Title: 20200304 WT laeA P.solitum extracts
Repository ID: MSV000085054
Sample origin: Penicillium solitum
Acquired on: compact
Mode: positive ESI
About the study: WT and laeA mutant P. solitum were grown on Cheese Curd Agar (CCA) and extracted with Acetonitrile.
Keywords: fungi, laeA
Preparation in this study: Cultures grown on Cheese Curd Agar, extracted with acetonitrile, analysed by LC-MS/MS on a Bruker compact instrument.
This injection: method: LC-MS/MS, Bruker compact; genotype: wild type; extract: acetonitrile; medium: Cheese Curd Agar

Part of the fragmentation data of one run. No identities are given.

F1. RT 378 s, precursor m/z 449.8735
116.068 = 20; 171.154 = 26; 223.105 = 18; 245.107 = 61; 365.186 = 20;
396.093 = 14; 443.208 = 18; 443.868 = 17; 448.194 = 14; 449.874 = 100

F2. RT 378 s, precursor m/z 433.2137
120.082 = 100; 121.081 = 27; 166.086 = 32; 227.107 = 21; 245.114 = 23;
326.169 = 28; 342.191 = 28; 374.163 = 27; 393.869 = 22; 398.236 = 22

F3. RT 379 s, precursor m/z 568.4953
183.142 = 37; 188.067 = 60; 203.064 = 48; 205.098 = 48; 206.097 = 33;
212.106 = 97; 355.200 = 88; 413.207 = 29; 415.230 = 28; 527.244 = 100

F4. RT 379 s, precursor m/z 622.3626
116.069 = 36; 245.112 = 100; 246.117 = 19; 298.178 = 14; 496.307 = 10;
504.312 = 21; 504.348 = 12; 505.314 = 12; 509.015 = 10; 602.838 = 11

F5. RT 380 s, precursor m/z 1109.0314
205.101 = 5; 211.144 = 19; 212.103 = 15; 415.234 = 100; 416.237 = 31;
527.243 = 8; 546.269 = 8; 737.378 = 7; 951.460 = 6; 951.501 = 9

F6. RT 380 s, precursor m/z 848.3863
120.079 = 20; 133.060 = 21; 185.088 = 15; 244.126 = 16; 341.183 = 100;
342.162 = 55; 350.170 = 14; 406.150 = 19; 428.137 = 13; 828.369 = 10

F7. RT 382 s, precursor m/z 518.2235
116.071 = 100; 183.144 = 12; 188.065 = 15; 212.100 = 14; 254.163 = 69;
268.160 = 16; 325.178 = 21; 394.244 = 26; 415.247 = 12; 422.248 = 25

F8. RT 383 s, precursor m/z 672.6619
116.068 = 22; 188.067 = 47; 205.098 = 100; 206.098 = 12; 245.118 = 11;
318.175 = 11; 415.232 = 17; 473.280 = 22; 577.341 = 11; 612.471 = 11

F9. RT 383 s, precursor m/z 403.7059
120.081 = 100; 141.101 = 17; 166.085 = 51; 169.097 = 23; 200.110 = 10;
227.105 = 23; 245.126 = 14; 298.157 = 11; 316.162 = 14; 326.177 = 10

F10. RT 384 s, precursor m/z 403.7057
120.081 = 100; 121.082 = 17; 166.087 = 74; 169.098 = 29; 227.103 = 32;
228.117 = 16; 245.135 = 14; 298.175 = 14; 316.162 = 27; 326.170 = 28

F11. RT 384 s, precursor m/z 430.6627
116.072 = 12; 120.083 = 100; 121.085 = 16; 166.087 = 48; 167.094 = 9;
244.122 = 9; 285.100 = 9; 326.221 = 7; 385.451 = 7; 386.110 = 7

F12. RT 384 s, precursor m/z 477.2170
116.070 = 56; 169.131 = 27; 397.196 = 100; 397.864 = 33; 397.889 = 28;
398.199 = 17; 440.687 = 30; 465.219 = 16; 467.713 = 15; 477.224 = 27

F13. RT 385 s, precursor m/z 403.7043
102.058 = 11; 120.080 = 100; 121.084 = 13; 141.103 = 13; 166.086 = 77;
169.098 = 29; 217.134 = 11; 227.102 = 32; 245.126 = 18; 326.169 = 21

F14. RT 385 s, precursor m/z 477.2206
116.072 = 100; 229.159 = 30; 241.080 = 29; 397.204 = 61; 397.867 = 53;
427.246 = 29; 440.688 = 65; 441.197 = 36; 471.555 = 32; 477.227 = 36

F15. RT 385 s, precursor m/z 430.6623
120.081 = 100; 121.081 = 7; 166.086 = 30; 167.088 = 10; 263.098 = 6;
284.096 = 9; 285.097 = 21; 309.096 = 7; 315.747 = 6; 335.134 = 10

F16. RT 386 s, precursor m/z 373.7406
116.069 = 100; 126.056 = 15; 183.149 = 32; 211.143 = 31; 244.170 = 9;
272.012 = 9; 273.892 = 9; 280.216 = 9; 308.200 = 55; 309.200 = 17

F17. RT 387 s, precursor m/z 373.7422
115.956 = 10; 116.071 = 100; 117.074 = 11; 167.122 = 10; 183.148 = 20;
184.154 = 9; 195.110 = 11; 211.143 = 31; 286.006 = 10; 308.195 = 55

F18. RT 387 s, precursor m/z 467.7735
95.051 = 16; 98.059 = 16; 116.069 = 100; 120.082 = 20; 146.064 = 12;
211.140 = 21; 252.131 = 18; 274.160 = 12; 365.243 = 12; 455.259 = 17

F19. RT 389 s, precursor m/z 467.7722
116.071 = 100; 183.144 = 14; 211.138 = 9; 297.158 = 8; 337.226 = 9;
352.695 = 7; 367.214 = 8; 378.092 = 7; 399.235 = 8; 455.267 = 12

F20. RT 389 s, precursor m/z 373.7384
98.059 = 24; 110.074 = 13; 115.091 = 15; 116.072 = 100; 126.052 = 24;
183.143 = 34; 195.113 = 28; 211.142 = 71; 267.007 = 25; 308.199 = 33

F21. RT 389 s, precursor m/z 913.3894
136.073 = 18; 235.143 = 100; 236.144 = 24; 262.112 = 19; 263.137 = 57;
341.193 = 20; 819.685 = 17; 825.707 = 52; 826.333 = 15; 826.380 = 22

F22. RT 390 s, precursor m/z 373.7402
116.070 = 100; 117.078 = 13; 183.151 = 37; 189.122 = 9; 211.147 = 23;
212.163 = 9; 308.202 = 30; 309.209 = 12; 332.176 = 10; 366.666 = 17

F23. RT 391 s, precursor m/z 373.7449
116.070 = 100; 183.149 = 42; 195.111 = 14; 197.147 = 7; 211.146 = 67;
257.909 = 9; 308.197 = 64; 324.256 = 9; 339.200 = 9; 357.060 = 9

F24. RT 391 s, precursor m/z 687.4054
116.069 = 38; 120.085 = 20; 169.132 = 100; 183.150 = 24; 197.127 = 33;
211.145 = 23; 229.156 = 23; 338.135 = 41; 342.236 = 30; 409.207 = 36

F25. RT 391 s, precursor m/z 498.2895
101.072 = 18; 116.070 = 100; 120.081 = 31; 171.147 = 23; 199.143 = 55;
213.122 = 73; 213.152 = 18; 227.101 = 20; 342.179 = 23; 455.263 = 20

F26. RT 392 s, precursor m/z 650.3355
116.070 = 100; 141.123 = 6; 211.141 = 10; 230.116 = 14; 281.122 = 19;
299.134 = 8; 326.208 = 10; 367.203 = 7; 535.789 = 7; 536.268 = 7

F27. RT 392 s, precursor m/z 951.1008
183.150 = 21; 188.076 = 25; 205.095 = 66; 211.142 = 19; 288.117 = 20;
394.239 = 16; 415.229 = 100; 416.238 = 36; 431.239 = 24; 934.494 = 16

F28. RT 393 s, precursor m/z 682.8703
187.143 = 64; 197.129 = 53; 215.141 = 100; 310.213 = 75; 316.195 = 29;
340.144 = 22; 366.210 = 24; 429.265 = 30; 575.802 = 28; 576.301 = 29

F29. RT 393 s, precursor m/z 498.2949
101.073 = 36; 116.072 = 100; 171.150 = 50; 183.146 = 24; 199.146 = 69;
213.122 = 70; 227.112 = 30; 342.187 = 24; 455.261 = 36; 456.276 = 30

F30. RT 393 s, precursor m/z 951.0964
183.150 = 33; 188.071 = 20; 189.079 = 18; 203.081 = 21; 205.097 = 69;
211.151 = 21; 281.142 = 18; 415.233 = 100; 416.228 = 17; 416.266 = 26

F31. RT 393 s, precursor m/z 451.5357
116.072 = 100; 136.075 = 51; 137.079 = 29; 218.144 = 19; 312.162 = 16;
339.997 = 17; 385.747 = 16; 392.473 = 15; 437.675 = 23; 449.200 = 15

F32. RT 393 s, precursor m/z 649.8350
116.071 = 100; 117.074 = 11; 212.099 = 7; 229.157 = 10; 230.162 = 7;
281.125 = 29; 299.132 = 16; 527.890 = 8; 528.278 = 7; 536.265 = 12

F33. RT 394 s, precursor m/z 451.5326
116.072 = 74; 136.074 = 100; 217.137 = 25; 229.170 = 19; 261.127 = 24;
338.191 = 22; 363.009 = 20; 368.149 = 24; 397.849 = 23; 400.197 = 18

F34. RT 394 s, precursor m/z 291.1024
110.069 = 10; 110.084 = 11; 113.965 = 14; 115.960 = 100; 120.092 = 10;
130.985 = 12; 131.927 = 12; 133.969 = 38; 147.985 = 14; 176.111 = 9

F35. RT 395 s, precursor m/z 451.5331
116.072 = 100; 136.077 = 53; 137.081 = 10; 147.044 = 11; 280.146 = 11;
310.155 = 11; 344.154 = 10; 397.174 = 30; 400.702 = 16; 412.836 = 10

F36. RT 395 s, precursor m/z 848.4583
129.103 = 65; 244.136 = 40; 245.184 = 100; 246.190 = 42; 341.181 = 69;
342.171 = 81; 358.283 = 32; 669.824 = 83; 670.327 = 96; 726.369 = 50

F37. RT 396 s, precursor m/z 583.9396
116.072 = 10; 132.109 = 9; 244.132 = 8; 245.111 = 100; 246.116 = 17;
413.269 = 7; 425.686 = 7; 443.859 = 6; 504.317 = 6; 577.948 = 5

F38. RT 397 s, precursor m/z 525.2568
235.142 = 52; 247.139 = 28; 263.139 = 50; 265.151 = 100; 281.148 = 34;
390.200 = 22; 428.231 = 28; 453.729 = 44; 467.727 = 51; 468.220 = 23

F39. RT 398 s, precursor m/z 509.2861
171.147 = 100; 183.153 = 13; 197.133 = 11; 199.142 = 83; 243.140 = 18;
299.228 = 13; 360.679 = 52; 361.184 = 15; 461.231 = 12; 474.209 = 12

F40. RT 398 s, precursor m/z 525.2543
219.150 = 41; 263.140 = 41; 265.153 = 58; 389.701 = 49; 453.732 = 55;
454.226 = 60; 467.726 = 100; 468.224 = 92; 476.735 = 52; 525.255 = 54

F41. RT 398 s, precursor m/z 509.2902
116.069 = 72; 129.111 = 19; 171.148 = 80; 199.144 = 100; 199.174 = 19;
200.140 = 23; 213.125 = 32; 244.127 = 19; 361.180 = 22; 438.138 = 27

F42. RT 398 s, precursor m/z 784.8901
104.055 = 8; 120.078 = 16; 183.153 = 7; 211.150 = 10; 213.123 = 100;
214.126 = 8; 281.154 = 5; 360.197 = 9; 585.666 = 7; 684.344 = 6

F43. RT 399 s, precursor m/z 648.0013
116.070 = 100; 136.081 = 8; 182.079 = 8; 213.127 = 8; 229.153 = 7;
261.123 = 8; 299.130 = 8; 535.767 = 19; 536.266 = 9; 583.303 = 11

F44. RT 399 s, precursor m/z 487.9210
116.071 = 100; 120.077 = 23; 183.147 = 26; 187.142 = 27; 201.109 = 30;
211.138 = 24; 245.105 = 35; 308.198 = 21; 382.861 = 23; 482.557 = 19

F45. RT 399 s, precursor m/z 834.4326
169.131 = 26; 197.124 = 52; 227.100 = 54; 245.130 = 22; 326.177 = 42;
344.192 = 23; 491.250 = 100; 491.306 = 31; 570.280 = 24; 735.412 = 23

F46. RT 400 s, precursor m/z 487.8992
116.070 = 27; 136.077 = 21; 166.087 = 11; 187.138 = 15; 197.134 = 8;
229.153 = 12; 245.111 = 17; 408.247 = 8; 481.882 = 8; 487.900 = 100

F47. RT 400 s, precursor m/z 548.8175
130.048 = 24; 147.075 = 100; 260.162 = 23; 298.178 = 10; 342.190 = 14;
345.713 = 15; 397.242 = 17; 397.284 = 10; 496.316 = 35; 497.311 = 11

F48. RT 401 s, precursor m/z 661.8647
101.068 = 13; 245.112 = 100; 246.113 = 9; 342.178 = 6; 345.704 = 9;
397.270 = 10; 496.309 = 11; 497.317 = 7; 566.001 = 7; 583.335 = 12

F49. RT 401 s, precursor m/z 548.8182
130.051 = 47; 147.076 = 100; 260.161 = 32; 297.185 = 23; 342.188 = 26;
345.708 = 22; 397.259 = 22; 455.262 = 24; 496.308 = 46; 497.311 = 16

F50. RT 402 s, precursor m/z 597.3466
101.073 = 60; 116.070 = 100; 212.111 = 19; 227.098 = 77; 242.145 = 20;
244.128 = 25; 342.180 = 20; 345.714 = 26; 397.257 = 25; 496.326 = 55

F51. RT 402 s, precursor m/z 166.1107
102.046 = 33; 103.054 = 61; 116.052 = 32; 119.070 = 38; 120.082 = 100;
121.046 = 47; 122.053 = 49; 129.062 = 69; 130.065 = 44; 157.090 = 35

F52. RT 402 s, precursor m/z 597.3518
116.070 = 100; 226.118 = 30; 227.103 = 42; 244.128 = 20; 297.187 = 23;
342.176 = 24; 345.715 = 35; 397.250 = 31; 496.320 = 55; 583.325 = 26

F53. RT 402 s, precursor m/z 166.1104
103.056 = 39; 113.962 = 30; 119.079 = 22; 120.081 = 88; 122.053 = 42;
129.062 = 56; 130.064 = 20; 137.073 = 18; 138.079 = 100; 157.087 = 24

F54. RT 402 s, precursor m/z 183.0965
96.940 = 6; 96.970 = 7; 97.969 = 100; 98.966 = 9; 100.931 = 8;
113.963 = 26; 115.976 = 6; 118.940 = 14; 126.967 = 14; 136.956 = 5

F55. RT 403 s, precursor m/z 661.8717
116.069 = 21; 185.090 = 14; 227.104 = 16; 242.161 = 20; 245.113 = 100;
297.179 = 17; 496.305 = 19; 508.283 = 20; 583.310 = 17; 584.319 = 15

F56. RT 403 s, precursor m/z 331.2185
156.866 = 12; 172.862 = 14; 175.854 = 12; 190.872 = 64; 208.874 = 13;
226.889 = 13; 301.176 = 34; 315.193 = 23; 316.195 = 32; 331.218 = 100

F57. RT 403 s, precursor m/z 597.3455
101.070 = 18; 116.071 = 100; 226.118 = 24; 227.102 = 23; 242.148 = 17;
244.130 = 14; 297.186 = 19; 342.181 = 16; 345.709 = 39; 496.310 = 42

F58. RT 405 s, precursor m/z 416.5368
116.072 = 48; 169.130 = 19; 344.836 = 20; 377.175 = 53; 377.852 = 29;
381.679 = 22; 382.187 = 43; 382.854 = 100; 383.192 = 29; 410.203 = 18

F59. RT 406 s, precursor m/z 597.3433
101.071 = 37; 116.071 = 100; 226.121 = 20; 227.103 = 33; 242.150 = 27;
345.709 = 35; 397.245 = 25; 455.265 = 24; 496.314 = 45; 583.327 = 20

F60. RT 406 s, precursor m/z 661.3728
101.069 = 39; 116.070 = 100; 227.104 = 39; 230.116 = 37; 244.133 = 40;
361.208 = 32; 410.248 = 33; 583.316 = 50; 624.360 = 38; 625.364 = 34

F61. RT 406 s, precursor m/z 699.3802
116.069 = 100; 120.083 = 24; 226.174 = 19; 245.112 = 26; 299.131 = 26;
299.148 = 21; 454.246 = 19; 527.754 = 19; 591.789 = 22; 596.602 = 22

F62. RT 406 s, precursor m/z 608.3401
116.069 = 100; 171.117 = 41; 199.141 = 38; 227.101 = 53; 244.127 = 36;
298.170 = 56; 397.245 = 30; 472.730 = 28; 496.318 = 53; 535.820 = 35

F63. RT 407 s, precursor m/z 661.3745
101.072 = 49; 116.070 = 100; 226.118 = 41; 230.113 = 24; 242.149 = 35;
244.127 = 44; 296.197 = 27; 395.281 = 27; 583.324 = 45; 624.361 = 45

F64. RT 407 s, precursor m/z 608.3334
116.069 = 100; 199.109 = 35; 298.172 = 52; 397.238 = 41; 397.267 = 22;
496.309 = 22; 535.732 = 21; 552.299 = 24; 557.817 = 26; 608.329 = 39

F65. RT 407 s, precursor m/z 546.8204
101.072 = 77; 116.072 = 100; 120.080 = 35; 148.060 = 45; 197.130 = 44;
295.193 = 55; 296.202 = 38; 297.201 = 45; 395.265 = 43; 496.319 = 39

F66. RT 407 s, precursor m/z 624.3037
544.765 = 58; 545.256 = 46; 566.772 = 63; 566.805 = 66; 567.266 = 45;
567.771 = 48; 602.286 = 49; 602.796 = 43; 622.035 = 44; 624.301 = 100

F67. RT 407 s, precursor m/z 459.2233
116.070 = 75; 140.070 = 61; 185.089 = 100; 230.109 = 35; 377.849 = 38;
383.190 = 75; 414.872 = 61; 447.888 = 37; 453.223 = 63; 453.554 = 71

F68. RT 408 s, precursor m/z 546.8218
101.071 = 38; 116.070 = 100; 148.060 = 16; 226.128 = 23; 227.106 = 16;
295.189 = 53; 296.193 = 41; 342.184 = 31; 395.272 = 29; 455.268 = 23

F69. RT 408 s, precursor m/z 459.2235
116.071 = 87; 140.070 = 59; 185.093 = 69; 230.117 = 54; 382.856 = 80;
383.190 = 100; 409.844 = 39; 414.872 = 46; 415.206 = 92; 453.221 = 86

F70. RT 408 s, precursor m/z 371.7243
116.081 = 16; 118.086 = 24; 120.085 = 19; 155.078 = 100; 183.153 = 37;
217.131 = 21; 231.167 = 27; 267.003 = 21; 284.140 = 36; 285.029 = 17

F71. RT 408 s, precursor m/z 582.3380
101.072 = 24; 116.070 = 57; 227.106 = 20; 242.143 = 29; 244.133 = 41;
245.113 = 100; 268.172 = 19; 282.204 = 22; 455.256 = 30; 466.302 = 44

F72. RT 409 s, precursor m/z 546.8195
101.071 = 37; 116.071 = 100; 226.121 = 34; 227.102 = 36; 242.152 = 24;
295.186 = 53; 296.199 = 50; 342.180 = 33; 395.267 = 26; 455.267 = 33

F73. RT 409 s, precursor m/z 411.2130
116.069 = 35; 199.107 = 26; 298.184 = 44; 371.860 = 27; 372.187 = 48;
377.868 = 100; 378.203 = 60; 378.892 = 28; 406.207 = 31; 406.893 = 38

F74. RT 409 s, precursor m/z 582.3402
116.070 = 62; 197.126 = 17; 226.138 = 22; 245.111 = 100; 245.145 = 20;
296.192 = 19; 331.207 = 24; 466.288 = 18; 466.333 = 19; 467.299 = 19

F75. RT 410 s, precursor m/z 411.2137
169.138 = 62; 344.730 = 43; 345.189 = 100; 353.160 = 37; 361.664 = 38;
371.850 = 99; 372.868 = 71; 377.868 = 82; 378.207 = 69; 382.858 = 38

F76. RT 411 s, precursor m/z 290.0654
115.958 = 46; 137.023 = 88; 143.083 = 9; 147.113 = 11; 185.135 = 13;
205.012 = 100; 223.023 = 12; 233.010 = 37; 234.002 = 12; 251.021 = 27

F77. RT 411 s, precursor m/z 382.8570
116.070 = 77; 120.082 = 53; 130.063 = 43; 227.104 = 56; 228.105 = 44;
296.206 = 60; 318.790 = 41; 335.170 = 47; 346.165 = 100; 377.181 = 60

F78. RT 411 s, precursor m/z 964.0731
120.086 = 21; 205.097 = 58; 211.148 = 22; 217.080 = 37; 288.137 = 25;
415.231 = 100; 416.234 = 44; 523.276 = 26; 688.857 = 23; 964.078 = 37

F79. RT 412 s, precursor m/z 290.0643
115.959 = 70; 137.025 = 84; 143.088 = 23; 145.109 = 37; 159.122 = 20;
183.111 = 23; 205.012 = 100; 233.004 = 45; 251.021 = 34; 272.049 = 31

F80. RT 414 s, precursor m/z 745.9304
211.148 = 39; 213.121 = 27; 308.166 = 22; 326.173 = 35; 342.239 = 100;
438.125 = 24; 439.251 = 22; 496.276 = 20; 566.317 = 23; 745.934 = 57

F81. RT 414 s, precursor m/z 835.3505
159.085 = 20; 186.073 = 15; 188.073 = 37; 204.087 = 26; 205.097 = 100;
206.103 = 16; 230.111 = 30; 274.102 = 41; 415.242 = 51; 698.391 = 17

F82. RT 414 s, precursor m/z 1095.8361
188.064 = 12; 205.094 = 24; 211.145 = 8; 415.238 = 100; 416.233 = 13;
546.272 = 7; 719.292 = 7; 737.285 = 9; 950.960 = 8; 952.018 = 8

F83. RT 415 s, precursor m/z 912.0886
205.096 = 88; 206.111 = 20; 211.143 = 31; 274.089 = 35; 341.186 = 19;
369.151 = 21; 415.235 = 100; 416.239 = 45; 500.218 = 20; 768.017 = 20

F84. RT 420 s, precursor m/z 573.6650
116.071 = 27; 118.091 = 19; 169.149 = 16; 231.168 = 100; 232.173 = 18;
258.114 = 14; 427.235 = 18; 454.241 = 14; 458.907 = 15; 559.831 = 16

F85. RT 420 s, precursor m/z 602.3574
101.072 = 32; 116.073 = 100; 126.058 = 26; 230.124 = 19; 242.148 = 34;
302.193 = 38; 350.739 = 21; 351.220 = 24; 462.657 = 21; 506.346 = 31

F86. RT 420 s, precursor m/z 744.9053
169.130 = 16; 211.149 = 17; 229.154 = 100; 409.214 = 43; 437.201 = 92;
438.213 = 17; 441.764 = 17; 550.292 = 26; 624.875 = 26; 625.376 = 18

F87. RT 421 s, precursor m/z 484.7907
132.103 = 70; 279.166 = 43; 297.183 = 100; 297.682 = 74; 298.174 = 30;
342.180 = 39; 376.219 = 24; 397.248 = 37; 468.314 = 23; 473.270 = 29

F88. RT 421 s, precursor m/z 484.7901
120.083 = 18; 132.100 = 51; 296.203 = 14; 297.183 = 100; 297.681 = 35;
298.175 = 21; 342.176 = 17; 395.266 = 14; 397.240 = 44; 473.273 = 30

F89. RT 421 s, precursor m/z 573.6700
118.088 = 24; 230.114 = 18; 231.169 = 100; 241.094 = 11; 258.109 = 23;
297.197 = 11; 409.245 = 11; 427.232 = 15; 432.769 = 10; 459.280 = 10

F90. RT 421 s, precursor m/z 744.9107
169.136 = 15; 188.070 = 12; 197.139 = 14; 229.153 = 100; 338.133 = 23;
409.206 = 23; 437.205 = 53; 438.203 = 15; 550.289 = 13; 624.905 = 9

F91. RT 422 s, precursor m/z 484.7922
120.081 = 20; 132.102 = 59; 279.164 = 17; 297.184 = 100; 297.684 = 33;
298.179 = 25; 342.178 = 17; 345.705 = 13; 376.233 = 15; 397.243 = 40

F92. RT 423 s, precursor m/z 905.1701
120.079 = 27; 159.090 = 25; 188.069 = 54; 204.088 = 28; 205.095 = 100;
415.234 = 90; 416.235 = 23; 523.761 = 33; 534.248 = 35; 680.839 = 22

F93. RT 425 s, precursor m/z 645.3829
101.073 = 46; 116.072 = 100; 226.121 = 45; 227.107 = 45; 242.153 = 40;
344.740 = 25; 393.249 = 55; 393.275 = 25; 546.700 = 29; 591.383 = 28

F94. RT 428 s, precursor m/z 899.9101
120.081 = 100; 183.150 = 51; 184.106 = 36; 188.072 = 58; 205.095 = 50;
211.145 = 41; 212.107 = 90; 318.180 = 27; 415.236 = 44; 534.217 = 33

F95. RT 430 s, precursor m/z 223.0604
95.974 = 9; 97.969 = 100; 100.931 = 5; 113.963 = 25; 116.969 = 9;
126.967 = 5; 141.962 = 7; 191.002 = 18; 209.009 = 10; 210.012 = 5

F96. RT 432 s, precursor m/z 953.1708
120.080 = 45; 136.075 = 84; 183.149 = 58; 188.069 = 66; 205.098 = 42;
211.143 = 61; 212.104 = 32; 235.143 = 100; 263.141 = 30; 415.234 = 54

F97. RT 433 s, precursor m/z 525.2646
116.070 = 25; 229.162 = 7; 354.214 = 7; 413.263 = 8; 515.928 = 7;
519.268 = 8; 519.586 = 6; 519.610 = 10; 519.913 = 12; 525.265 = 100

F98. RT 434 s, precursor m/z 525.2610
116.071 = 20; 136.079 = 19; 229.152 = 25; 263.129 = 12; 319.010 = 14;
360.247 = 11; 515.926 = 12; 519.254 = 14; 519.578 = 18; 525.262 = 100

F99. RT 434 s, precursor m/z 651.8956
101.071 = 33; 116.070 = 100; 227.109 = 26; 351.732 = 23; 409.209 = 33;
409.238 = 21; 492.315 = 20; 508.280 = 24; 605.411 = 22; 606.393 = 23

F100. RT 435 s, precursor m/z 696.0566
101.069 = 26; 116.070 = 100; 242.146 = 23; 244.131 = 21; 342.185 = 56;
343.179 = 21; 356.190 = 20; 455.258 = 25; 497.273 = 52; 583.323 = 67

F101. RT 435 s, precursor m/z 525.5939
115.956 = 10; 116.071 = 12; 229.150 = 9; 454.542 = 11; 488.231 = 10;
503.225 = 15; 519.608 = 10; 520.604 = 11; 520.922 = 9; 525.598 = 100

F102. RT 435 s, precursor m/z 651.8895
116.070 = 100; 226.123 = 33; 351.726 = 23; 393.242 = 22; 400.261 = 23;
400.761 = 23; 455.264 = 23; 506.360 = 25; 508.270 = 33; 605.427 = 27

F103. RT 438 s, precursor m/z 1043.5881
227.103 = 20; 242.155 = 17; 342.173 = 22; 356.192 = 19; 455.264 = 32;
583.335 = 79; 584.329 = 28; 584.365 = 21; 698.389 = 100; 699.393 = 49

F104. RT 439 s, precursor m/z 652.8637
116.070 = 100; 227.102 = 28; 242.148 = 20; 342.183 = 24; 400.256 = 20;
409.205 = 54; 455.269 = 23; 508.280 = 40; 583.321 = 46; 584.326 = 23

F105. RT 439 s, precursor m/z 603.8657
101.070 = 30; 116.072 = 100; 227.099 = 19; 242.152 = 21; 351.738 = 18;
395.263 = 21; 455.254 = 17; 508.352 = 52; 583.320 = 24; 583.382 = 19

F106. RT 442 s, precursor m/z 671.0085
200.139 = 100; 201.142 = 27; 228.134 = 44; 229.138 = 15; 245.104 = 19;
556.964 = 14; 595.298 = 48; 595.628 = 42; 595.658 = 39; 595.989 = 28

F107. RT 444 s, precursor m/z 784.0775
101.073 = 45; 116.068 = 100; 117.071 = 23; 226.113 = 29; 227.098 = 31;
242.149 = 31; 566.340 = 39; 583.356 = 24; 625.220 = 24; 746.398 = 27

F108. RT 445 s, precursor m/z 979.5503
226.118 = 33; 227.106 = 42; 242.144 = 23; 244.130 = 52; 342.181 = 34;
583.332 = 100; 584.325 = 26; 584.373 = 22; 585.354 = 21; 698.384 = 62

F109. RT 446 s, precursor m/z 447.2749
121.101 = 37; 133.100 = 43; 145.098 = 58; 151.042 = 32; 157.099 = 27;
175.147 = 46; 187.150 = 65; 215.177 = 55; 227.177 = 100; 379.228 = 28

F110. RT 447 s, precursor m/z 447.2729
105.071 = 37; 125.058 = 46; 151.037 = 79; 157.100 = 59; 159.119 = 45;
161.133 = 41; 175.146 = 68; 215.178 = 87; 219.101 = 47; 227.184 = 100

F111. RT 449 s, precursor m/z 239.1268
105.034 = 100; 106.036 = 9; 115.963 = 7; 130.964 = 11; 160.921 = 6;
163.076 = 10; 169.939 = 7; 170.913 = 8; 170.974 = 6; 190.995 = 8

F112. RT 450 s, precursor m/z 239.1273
96.945 = 29; 105.035 = 100; 110.070 = 13; 111.999 = 12; 112.953 = 19;
113.970 = 12; 114.973 = 16; 126.970 = 16; 130.969 = 32; 173.938 = 11

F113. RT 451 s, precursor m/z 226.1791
97.969 = 100; 99.970 = 18; 113.963 = 36; 116.972 = 53; 118.943 = 31;
119.975 = 17; 126.969 = 23; 127.976 = 30; 191.018 = 26; 209.032 = 43

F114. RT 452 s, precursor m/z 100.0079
98.009 = 100

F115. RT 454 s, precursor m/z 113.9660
95.027 = 14; 96.008 = 20; 97.088 = 15; 98.008 = 100; 99.002 = 16;
100.944 = 20; 105.017 = 23; 107.012 = 35; 112.111 = 27; 113.965 = 42

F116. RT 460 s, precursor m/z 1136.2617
116.070 = 70; 226.119 = 34; 227.102 = 37; 244.132 = 81; 342.182 = 29;
455.253 = 30; 583.324 = 100; 584.327 = 63; 698.381 = 47; 699.407 = 31

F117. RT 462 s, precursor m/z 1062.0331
244.124 = 31; 339.164 = 52; 436.216 = 35; 698.388 = 100; 699.383 = 46;
752.288 = 57; 752.345 = 37; 753.321 = 36; 892.456 = 31; 1062.019 = 42

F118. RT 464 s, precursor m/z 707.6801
101.070 = 46; 116.072 = 100; 183.146 = 29; 195.112 = 21; 226.118 = 39;
227.102 = 46; 340.164 = 19; 342.179 = 31; 436.221 = 18; 547.959 = 18
